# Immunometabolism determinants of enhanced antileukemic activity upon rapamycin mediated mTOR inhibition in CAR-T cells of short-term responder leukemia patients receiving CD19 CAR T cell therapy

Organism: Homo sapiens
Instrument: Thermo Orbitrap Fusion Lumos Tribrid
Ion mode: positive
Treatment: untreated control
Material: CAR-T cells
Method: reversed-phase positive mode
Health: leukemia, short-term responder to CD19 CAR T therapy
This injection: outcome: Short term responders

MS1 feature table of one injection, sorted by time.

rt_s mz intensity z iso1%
67 292.0177 6.4e5 - -
67 237.9735 6.0e5 - -
67 386.1026 1.8e6 - -
67 690.1468 1.8e6 - -
67 668.1653 1.6e6 - -
67 646.1830 1.4e6 - -
67 241.0309 1.3e6 - -
67 371.1592 1.3e6 - -
67 293.0256 1.2e6 - -
67 515.1596 9.7e5 - -
67 301.0333 9.4e5 - -
67 530.1158 9.3e5 - -
67 531.1239 8.3e5 - -
67 407.1572 7.8e5 - -
67 184.0945 7.1e5 - -
67 164.0083 6.4e5 - -
67 102.0544 5.4e5 - -
67 151.0478 5.3e5 - -
67 237.0480 4.9e5 - -
67 131.1178 4.8e5 - -
67 149.6049 4.6e5 - -
67 111.0804 2.7e5 - -
68 364.1206 1.6e6 - -
68 380.1248 1.4e6 - -
68 106.0498 1.0e6 - -
68 454.1618 9.2e5 - -
68 555.0806 8.7e5 - -
68 441.1513 7.1e5 - -
68 446.0399 7.0e5 - -
68 116.0342 6.7e5 - -
68 417.0320 6.3e5 - -
68 414.0454 5.6e5 - -
68 152.0221 5.6e5 - -
68 463.0861 4.6e5 - -
68 466.1361 4.5e5 - -
68 310.0282 4.5e5 - -
68 110.0086 4.4e5 - -
68 156.0267 4.0e5 - -
68 235.1695 3.8e5 - -
68 214.0061 3.4e5 - -
68 154.0473 2.9e5 - -
69 142.0264 1.2e6 - -
69 614.1493 1.1e6 - -
69 163.9778 1.1e6 - -
69 540.1725 1.0e6 - -
69 489.1348 9.6e5 - -
69 533.0988 7.3e5 - -
69 123.0804 6.9e5 - -
69 185.0323 6.4e5 - -
69 886.1599 5.9e5 - -
69 110.0269 5.8e5 - -
69 420.0151 5.7e5 - -
69 444.1542 5.5e5 - -
69 418.0396 5.5e5 - -
69 636.1308 5.5e5 - -
69 116.9661 5.3e5 - -
69 185.9598 5.0e5 - -
69 128.9507 5.0e5 - -
69 273.0187 4.8e5 - -
69 184.9856 3.8e5 - -
69 398.0331 1.4e6 - -
69 251.0365 1.3e6 - -
69 358.9967 1.2e6 - -
69 238.0454 1.2e6 - -
69 113.9636 1.1e6 - -
69 280.9953 1.1e6 - -
69 526.1731 8.9e5 - -
69 316.9825 6.7e5 - -
69 370.1639 6.4e5 - -
69 249.0455 5.9e5 - -
69 636.1881 5.3e5 - -
69 328.0548 4.0e5 - -
69 223.9703 3.8e5 - -
69 259.0594 3.0e5 - -
70 198.0972 1.5e6 - -
70 156.0420 1.4e6 - -
70 427.0884 1.3e6 - -
70 518.1904 1.3e6 - -
70 152.0318 1.2e6 - -
70 523.1040 1.1e6 - -
70 273.0750 1.0e6 - -
70 222.0293 9.8e5 - -
70 353.0524 9.1e5 - -
70 220.0816 6.8e5 - -
70 360.0044 6.8e5 - -
70 118.9425 6.5e5 - -
70 350.0018 6.0e5 - -
70 149.0574 5.7e5 - -
70 224.9390 5.2e5 - -
70 303.9482 4.6e5 - -
70 339.0206 4.5e5 - -
70 277.0828 4.5e5 - -
70 441.9968 4.3e5 - -
70 560.0854 4.2e5 - -
70 328.0668 3.7e5 - -
70 180.5062 3.5e5 - -
70 107.9504 3.2e5 - -
70 196.9439 3.0e5 - -
70 405.0507 2.9e5 - -
70 108.0113 2.8e5 - -
